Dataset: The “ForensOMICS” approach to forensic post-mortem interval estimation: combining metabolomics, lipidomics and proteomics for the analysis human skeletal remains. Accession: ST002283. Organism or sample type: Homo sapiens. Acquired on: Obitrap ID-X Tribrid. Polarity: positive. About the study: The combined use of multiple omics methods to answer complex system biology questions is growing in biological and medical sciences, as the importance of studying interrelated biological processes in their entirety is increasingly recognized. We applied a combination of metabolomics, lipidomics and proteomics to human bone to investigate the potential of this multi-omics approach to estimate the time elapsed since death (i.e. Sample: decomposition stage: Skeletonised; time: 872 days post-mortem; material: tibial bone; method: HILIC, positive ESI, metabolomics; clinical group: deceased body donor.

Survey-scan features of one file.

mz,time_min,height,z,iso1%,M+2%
533.455,1.67,1.7e5,-,-,-
567.501,1.67,1.6e5,-,-,-
581.514,1.67,1.4e5,-,-,-
403.232,1.67,1.3e5,-,-,-
653.545,1.67,1.3e5,-,-,-
535.471,1.67,1.3e5,-,-,-
858.686,1.67,1.2e5,-,-,-
523.475,1.67,6.5e4,-,-,-
371.315,1.67,6.3e4,-,-,-
668.566,1.68,4.0e5,1,37,-
800.644,1.68,3.1e5,-,-,-
352.357,1.68,2.7e5,-,-,-
814.623,1.68,2.3e5,-,-,-
844.670,1.68,2.2e5,-,-,-
451.418,1.68,1.8e5,-,-,-
698.540,1.68,1.8e5,-,-,-
831.658,1.68,1.2e5,-,-,-
361.222,1.68,6.9e4,-,-,-
586.501,1.69,2.1e5,-,-,-
477.393,1.69,7.9e4,-,-,-
874.681,1.70,1.3e5,-,-,-
566.498,1.71,5.1e5,-,-,-
244.190,1.71,4.9e5,-,-,-
397.329,1.71,4.7e5,-,-,-
433.388,1.71,4.7e5,-,-,-
673.659,1.71,4.6e5,-,-,-
616.460,1.71,4.4e5,-,-,-
723.660,1.71,4.4e5,-,-,-
786.628,1.71,4.4e5,1,49,-
403.378,1.71,4.1e5,-,-,-
440.267,1.71,3.9e5,-,-,-
703.706,1.71,3.7e5,-,-,-
619.488,1.71,3.7e5,-,-,-
350.341,1.71,3.7e5,-,-,-
455.371,1.71,3.5e5,-,-,-
419.315,1.71,3.2e5,-,-,-
592.934,1.71,3.2e5,-,-,-
379.321,1.71,3.1e5,-,-,-
742.566,1.71,3.1e5,-,-,-
427.340,1.71,2.9e5,-,-,-
830.655,1.71,2.9e5,-,-,-
191.143,1.71,2.8e5,-,-,-
902.675,1.71,2.7e5,-,-,-
946.701,1.71,2.5e5,-,-,-
536.488,1.71,2.4e5,-,-,-
554.487,1.71,2.4e5,-,-,-
835.584,1.71,2.3e5,-,-,-
786.591,1.71,2.3e5,-,-,-
551.465,1.71,2.3e5,-,-,-
543.422,1.71,2.2e5,-,-,-
991.731,1.71,2.2e5,-,-,-
340.357,1.71,2.1e5,-,-,-
492.461,1.71,2.1e5,-,-,-
312.325,1.71,2.1e5,-,-,-
652.512,1.71,2.0e5,-,-,-
609.491,1.71,1.9e5,-,-,-
198.185,1.71,1.8e5,-,-,-
406.389,1.71,1.8e5,-,-,-
149.023,1.71,1.6e5,-,-,-
859.652,1.71,1.5e5,-,-,-
209.153,1.72,5.0e5,-,-,-
347.315,1.72,4.6e5,-,-,-
155.046,1.72,4.2e5,-,-,-
645.511,1.72,4.1e5,-,-,-
378.358,1.72,3.8e5,-,-,-
447.404,1.72,3.8e5,-,-,-
364.342,1.72,3.7e5,-,-,-
391.341,1.72,3.6e5,-,-,-
173.132,1.72,3.5e5,-,-,-
133.101,1.72,3.5e5,-,-,-
317.268,1.72,3.4e5,-,-,-
151.096,1.72,2.7e5,-,-,-
463.399,1.72,2.4e5,-,-,-
531.440,1.72,2.0e5,-,-,-
570.921,1.72,2.0e5,-,-,-
534.391,1.72,1.8e5,-,-,-
282.250,1.72,1.7e5,-,-,-
587.505,1.72,1.5e5,-,-,-
874.642,1.73,2.3e5,-,-,-
599.466,1.74,3.1e5,-,-,-
858.648,1.74,2.5e5,-,-,-
521.419,1.75,3.1e5,-,-,-
636.960,1.76,5.1e5,-,-,-
611.427,1.76,5.1e5,-,-,-
448.304,1.76,5.0e5,-,-,-
554.461,1.76,5.0e5,-,-,-
408.310,1.76,5.0e5,-,-,-
540.387,1.76,4.9e5,-,-,-
154.122,1.76,4.7e5,-,-,-
769.544,1.76,4.6e5,-,-,-
711.502,1.76,4.5e5,-,-,-
331.187,1.76,4.5e5,-,-,-
564.461,1.76,4.5e5,-,-,-
813.570,1.76,4.5e5,-,-,-
189.111,1.76,4.4e5,-,-,-
570.419,1.76,4.3e5,-,-,-
398.326,1.76,4.3e5,-,-,-
249.221,1.76,4.3e5,-,-,-
531.350,1.76,4.3e5,-,-,-
413.325,1.76,4.2e5,-,-,-
644.455,1.76,4.2e5,2,56,-
603.423,1.76,4.2e5,-,-,-
622.441,1.76,4.2e5,2,122,-
496.383,1.76,4.1e5,-,-,-
542.404,1.76,4.1e5,-,-,-
377.305,1.76,4.1e5,-,-,-
430.331,1.76,4.1e5,-,-,-
622.466,1.76,4.1e5,-,-,-
384.347,1.76,3.9e5,-,-,-
336.252,1.76,3.9e5,-,-,-
390.300,1.76,3.8e5,-,-,-
440.336,1.76,3.8e5,-,-,-
654.455,1.76,3.8e5,-,-,-
334.237,1.76,3.7e5,-,-,-
406.295,1.76,3.7e5,-,-,-
598.465,1.76,3.6e5,-,-,-
421.352,1.76,3.6e5,-,-,-
600.482,1.76,3.5e5,-,-,-
305.268,1.76,3.5e5,-,-,-
383.315,1.76,3.4e5,-,-,-
578.416,1.76,3.4e5,-,-,-
452.358,1.76,3.4e5,-,-,-
371.290,1.76,3.3e5,-,-,-
407.315,1.76,3.3e5,-,-,-
428.315,1.76,3.1e5,-,-,-
493.350,1.76,3.1e5,-,-,-
370.331,1.76,3.1e5,-,-,-
567.460,1.76,3.0e5,-,-,-
341.268,1.76,3.0e5,-,-,-
758.596,1.76,3.0e5,-,-,-
466.352,1.76,3.0e5,-,-,-
598.488,1.76,2.9e5,-,-,-
307.262,1.76,2.8e5,-,-,-
161.132,1.76,2.8e5,-,-,-
336.310,1.76,2.7e5,-,-,-
231.210,1.76,2.5e5,-,-,-
495.404,1.76,2.4e5,-,-,-
610.473,1.77,5.2e5,-,-,-
338.268,1.77,5.0e5,-,-,-
702.498,1.77,4.9e5,2,71,-
197.117,1.77,4.9e5,-,-,-
584.434,1.77,3.8e5,-,-,-
645.461,1.77,3.7e5,-,-,-
125.096,1.77,3.7e5,-,-,-
540.409,1.77,3.6e5,-,-,-
469.351,1.77,3.6e5,-,-,-
724.511,1.77,3.3e5,2,120,-
384.311,1.77,3.1e5,-,-,-
458.347,1.77,2.5e5,-,-,-
290.211,1.78,4.9e5,-,-,-
661.484,1.78,4.8e5,-,-,-
381.319,1.78,4.5e5,-,-,-
300.289,1.78,4.5e5,-,-,-
292.226,1.78,4.0e5,-,-,-
491.334,1.78,3.3e5,-,-,-
442.352,1.78,3.1e5,-,-,-
493.388,1.78,1.9e5,-,-,-
584.472,1.79,4.8e5,-,-,-
291.252,1.79,4.8e5,-,-,-
298.273,1.79,4.0e5,-,-,-
473.344,1.79,3.9e5,-,-,-
620.450,1.79,3.8e5,-,-,-
453.357,1.79,3.3e5,-,-,-
435.346,1.79,3.3e5,-,-,-
531.440,1.79,2.9e5,-,-,-
666.970,1.79,2.8e5,-,-,-
616.478,1.79,2.6e5,-,-,-
531.385,1.80,4.9e5,-,-,-
660.504,1.80,4.6e5,-,-,-
382.295,1.80,4.6e5,-,-,-
575.411,1.80,4.2e5,-,-,-
249.205,1.80,3.7e5,-,-,-
618.434,1.80,3.7e5,-,-,-
558.458,1.80,3.2e5,-,-,-
411.310,1.80,3.0e5,-,-,-
498.378,1.80,2.9e5,-,-,-
378.264,1.80,2.8e5,-,-,-
139.111,1.80,2.6e5,-,-,-
565.445,1.80,2.5e5,-,-,-
476.302,1.80,2.3e5,-,-,-
177.127,1.80,2.1e5,-,-,-
169.122,1.80,2.0e5,-,-,-
749.536,1.81,4.7e5,-,-,-
863.673,1.81,3.8e5,-,-,-
657.474,1.81,3.3e5,-,-,-
446.347,1.81,2.8e5,-,-,-
512.357,1.81,2.6e5,-,-,-
481.351,1.81,2.5e5,-,-,-
524.393,1.81,1.9e5,-,-,-
674.482,1.82,5.2e5,-,-,-
456.368,1.82,4.2e5,-,-,-
521.345,1.82,3.7e5,-,-,-
380.279,1.82,2.8e5,-,-,-
255.231,1.82,2.6e5,-,-,-
517.370,1.82,2.2e5,-,-,-
630.527,1.82,2.1e5,-,-,-
185.117,1.82,3.6e5,-,-,-
347.258,1.82,3.3e5,-,-,-
289.179,1.82,2.9e5,-,-,-
235.205,1.82,2.2e5,-,-,-
